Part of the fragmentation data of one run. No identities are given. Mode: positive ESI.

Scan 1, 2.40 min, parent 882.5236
(882.5235) 1000
(866.2393) 87
(864.2380) 118
(852.2454) 118
(851.2487) 200
(850.2446) 666
(828.1983) 73
(827.2031) 66
(826.2007) 212
(792.2212) 155
(791.2277) 254
(790.2233) 859
(579.0604) 58
(577.0597) 63
(410.0752) 62
(200.0202) 60
(182.0073) 61
(140.0838) 63

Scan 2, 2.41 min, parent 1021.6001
(1021.5996) 1000
(530.3804) 7
(353.2370) 7

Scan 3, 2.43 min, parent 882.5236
(882.5242) 1000
(866.2355) 40
(864.2381) 70
(852.2435) 70
(851.2485) 112
(850.2448) 395
(828.2015) 37
(827.2020) 49
(826.1971) 130
(806.2125) 37
(792.2182) 102
(791.2273) 142
(790.2237) 532
(767.4595) 50
(579.0587) 34
(577.0613) 55
(200.0205) 42
(182.0084) 41

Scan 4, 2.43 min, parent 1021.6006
(1021.5986) 1000
(353.2368) 5
(335.2208) 5

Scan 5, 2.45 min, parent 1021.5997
(1021.5982) 1000
(353.2382) 5

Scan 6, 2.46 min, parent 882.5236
(882.5236) 1000
(866.2380) 54
(864.2384) 62
(852.2410) 76
(851.2479) 129
(850.2440) 400
(827.2004) 53
(826.2004) 134
(806.2122) 42
(804.2208) 36
(792.2231) 98
(791.2274) 171
(790.2227) 538
(767.4587) 57
(577.0638) 43
(410.0743) 38
(200.0207) 34
(140.0829) 44

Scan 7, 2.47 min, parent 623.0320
(623.0319) 1000
(558.0159) 285
(541.0070) 98
(540.0046) 865
(477.9858) 349
(475.9901) 186
(457.9790) 66
(455.9839) 175
(415.9665) 131
(413.9706) 120
(393.9640) 200
(373.9579) 41
(353.9471) 42
(351.9524) 77
(331.9449) 119
(289.9317) 64
(287.9359) 39
(125.9663) 39

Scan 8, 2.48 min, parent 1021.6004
(1021.5986) 1000

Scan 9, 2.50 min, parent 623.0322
(623.0320) 1000
(558.0150) 292
(541.0063) 92
(540.0042) 873
(477.9855) 344
(475.9897) 190
(457.9791) 60
(455.9829) 179
(415.9666) 129
(413.9715) 133
(393.9640) 229
(353.9469) 39
(351.9523) 71
(331.9446) 113
(290.9160) 44
(289.9325) 61
(287.9359) 43
(269.9252) 48

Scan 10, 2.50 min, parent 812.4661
(812.4660) 1000
(796.4645) 65
(768.4775) 48
(727.4120) 85
(697.4003) 61
(685.3648) 48
(600.3111) 48
(570.2996) 155
(508.3188) 55
(485.2464) 60
(418.1733) 66
(243.1550) 118
(213.1438) 234
(182.0981) 132
(157.0831) 72
(156.0801) 764
(128.0820) 181
(100.0825) 86

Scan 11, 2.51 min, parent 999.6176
(999.6164) 1000
(981.6063) 144
(783.4643) 104
(667.4396) 206
(592.3740) 114
(511.3466) 131
(475.2869) 173
(436.2769) 129
(418.2293) 533
(384.2440) 182
(333.1725) 166
(281.1741) 577
(267.1586) 138
(263.1269) 369
(235.1286) 157
(227.1239) 231
(171.0928) 100
(164.0857) 427

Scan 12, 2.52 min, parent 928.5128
(928.5117) 1000
(926.5160) 12
(820.4832) 19
(814.4617) 9
(813.4377) 17
(679.4203) 11
(678.4111) 15
(581.2963) 10
(580.3218) 21
(519.2753) 10
(474.2962) 11
(473.2954) 19
(467.2874) 46
(465.1876) 9
(464.1842) 13
(438.2310) 10
(389.2216) 9
(341.1345) 9

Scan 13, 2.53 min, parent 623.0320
(623.0316) 1000
(558.0160) 290
(541.0060) 87
(540.0037) 891
(478.9840) 42
(477.9860) 343
(475.9904) 195
(457.9790) 43
(455.9839) 190
(415.9660) 118
(413.9713) 126
(393.9647) 200
(373.9576) 41
(353.9497) 39
(351.9520) 82
(331.9443) 113
(289.9319) 64
(287.9363) 41

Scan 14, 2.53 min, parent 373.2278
(373.2274) 1000
(345.1931) 50
(341.1031) 47
(340.1002) 91
(332.1829) 59
(331.1779) 210
(293.1990) 105
(263.1478) 75
(159.0957) 52
(145.0825) 35
(143.0637) 53
(133.0817) 48
(109.0731) 33
(109.0365) 39
(107.0569) 99
(105.0413) 90
(95.0563) 33
(81.0393) 55

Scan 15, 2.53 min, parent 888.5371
(886.2244) 126
(852.2441) 35
(850.2463) 60
(792.2242) 42
(791.2264) 44
(790.2241) 67
(544.3655) 55
(543.3601) 377
(542.3563) 1000
(431.2763) 35
(430.2731) 180
(429.2702) 706
(347.2342) 63
(346.2289) 271
(318.2335) 43
(275.1267) 184
(164.0857) 280
(86.0661) 84

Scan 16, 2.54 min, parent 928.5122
(928.5120) 1000
(926.5010) 12
(886.4672) 11
(821.4860) 9
(820.4898) 18
(815.4482) 8
(813.4445) 16
(679.4156) 8
(678.4116) 23
(581.3006) 12
(580.3190) 24
(473.2925) 18
(467.2862) 30
(464.1825) 15
(355.1511) 9
(341.1368) 7
(312.1342) 9
(226.0700) 7

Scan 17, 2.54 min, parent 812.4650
(812.4654) 1000
(796.4696) 81
(768.4775) 53
(727.4149) 81
(697.4048) 54
(571.3005) 52
(570.2981) 138
(508.3146) 55
(485.2461) 67
(418.1731) 85
(308.1579) 87
(243.1551) 121
(213.1430) 218
(182.0980) 130
(157.0831) 56
(156.0797) 767
(128.0814) 181
(100.0826) 53

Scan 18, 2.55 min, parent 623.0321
(623.0314) 1000
(558.0158) 287
(541.0069) 104
(540.0039) 885
(477.9860) 343
(475.9903) 197
(457.9781) 64
(455.9826) 186
(415.9676) 131
(413.9714) 127
(395.9601) 40
(393.9645) 211
(373.9573) 49
(353.9469) 50
(351.9516) 88
(331.9446) 112
(289.9314) 60
(287.9355) 41

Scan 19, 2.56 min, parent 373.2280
(373.2272) 1000
(371.1545) 119
(355.2488) 48
(355.2131) 55
(336.2939) 74
(331.1765) 215
(293.1936) 52
(276.2586) 86
(263.1512) 212
(173.1100) 51
(141.0466) 48
(135.0922) 64
(133.0769) 56
(107.0578) 61
(105.0401) 94
(93.0397) 62
(91.0228) 47
(81.0379) 81

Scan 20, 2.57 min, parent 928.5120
(928.5117) 1000
(926.5058) 9
(886.4594) 14
(820.4929) 19
(813.4469) 21
(792.4561) 7
(679.4153) 11
(678.4048) 21
(581.2998) 8
(580.3147) 16
(542.3574) 9
(473.2952) 15
(468.2880) 11
(467.2822) 44
(464.1844) 11
(440.2541) 8
(341.1392) 7
(312.1326) 7

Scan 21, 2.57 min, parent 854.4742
(854.4744) 1000
(852.4838) 207
(851.4800) 448
(850.4797) 139
(820.4556) 9
(819.4555) 30
(818.4488) 21
(740.4133) 30
(739.4150) 55
(736.4069) 13
(735.4093) 13
(704.3934) 12
(703.3806) 11
(559.3013) 11
(558.2955) 22
(554.3026) 13
(389.2220) 8
(156.0790) 8

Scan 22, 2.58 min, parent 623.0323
(623.0321) 1000
(558.0148) 272
(541.0076) 100
(540.0043) 864
(477.9857) 327
(475.9904) 198
(457.9798) 52
(455.9837) 168
(415.9679) 125
(413.9721) 128
(395.9599) 37
(393.9645) 205
(373.9570) 40
(353.9474) 45
(351.9520) 79
(331.9451) 107
(289.9320) 52
(125.9662) 39

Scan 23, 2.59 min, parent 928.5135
(928.5123) 1000
(887.4666) 7
(886.4626) 12
(870.4777) 7
(820.4809) 18
(813.4484) 17
(679.4105) 16
(678.4126) 22
(581.3046) 8
(580.3328) 24
(542.3521) 8
(474.2944) 7
(473.2907) 14
(468.2864) 11
(467.2869) 29
(464.1902) 8
(397.2009) 7
(312.1334) 14

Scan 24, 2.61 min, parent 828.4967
(828.4968) 349
(798.4765) 107
(797.4734) 362
(796.4717) 665
(711.4155) 100
(681.4030) 78
(669.3680) 55
(584.3139) 58
(554.3032) 188
(469.2492) 107
(292.1616) 91
(243.1565) 117
(213.1430) 294
(182.0985) 190
(157.0836) 87
(156.0800) 1000
(128.0823) 249
(100.0831) 67

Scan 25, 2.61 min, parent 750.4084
(572.3479) 78
(571.3447) 390
(570.3410) 1000
(422.2854) 42
(379.1873) 79
(378.1835) 346
(377.1725) 15
(376.1682) 61
(290.1995) 60
(263.2070) 31
(262.2034) 150
(193.1402) 68
(166.1461) 15
(165.1429) 120
(149.0364) 15
(114.0277) 19
(109.0732) 25
(70.0315) 30

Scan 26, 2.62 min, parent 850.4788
(850.4783) 1000
(847.4722) 11
(820.4539) 12
(819.4523) 41
(818.4539) 60
(740.4092) 10
(739.4114) 30
(736.4178) 23
(735.4122) 42
(704.3941) 13
(703.3904) 24
(558.3003) 11
(554.3009) 13
(243.1590) 9
(213.1422) 9
(182.0973) 9
(156.0792) 28
(128.0808) 15

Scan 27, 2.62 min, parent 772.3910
(772.3907) 1000
(626.3422) 21
(625.3383) 76
(624.3356) 224
(610.3365) 18
(595.3422) 44
(594.3965) 16
(594.3387) 113
(593.3273) 39
(592.3248) 119
(570.3416) 10
(510.2663) 37
(447.2886) 17
(446.2841) 65
(445.2714) 14
(444.2691) 47
(332.2096) 20
(330.1944) 19

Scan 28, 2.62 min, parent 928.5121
(928.5118) 1000
(926.5009) 9
(886.4545) 10
(821.4840) 8
(820.4867) 19
(814.4531) 9
(813.4459) 11
(749.4517) 7
(679.4155) 12
(678.4081) 23
(581.3254) 7
(580.3326) 18
(535.2825) 8
(474.2987) 7
(473.2921) 14
(468.2907) 11
(467.2843) 40
(312.1334) 7

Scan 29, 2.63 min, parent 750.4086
(572.3475) 84
(571.3448) 401
(570.3414) 1000
(422.2854) 45
(379.1876) 93
(378.1844) 385
(376.1685) 71
(290.2003) 61
(263.2072) 33
(262.2037) 168
(193.1403) 76
(175.1279) 19
(166.1465) 19
(165.1429) 131
(116.0440) 19
(114.0280) 23
(109.0736) 37
(70.0315) 46

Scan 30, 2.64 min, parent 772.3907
(772.3904) 1000
(640.3008) 10
(626.3414) 19
(625.3386) 69
(624.3358) 215
(610.3364) 18
(595.3444) 37
(594.3397) 111
(593.3285) 39
(592.3237) 110
(570.3421) 17
(510.2647) 28
(447.2871) 17
(446.2839) 72
(445.2714) 16
(444.2680) 49
(332.2091) 14
(330.1944) 23

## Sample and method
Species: Moorena bouillonii
MS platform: impact HD
Sample: extract: dichloromethane-methanol (2:1); shrimp association: nonshrimp; latitude and longitude as deposited: 13.45 N, 144.66 E; setting: Guam; material: cyanobacterial biomass
Data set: Moorena bouillonii extracts
Keywords: Cyanobacterium, Moorena bouillonii
Accession: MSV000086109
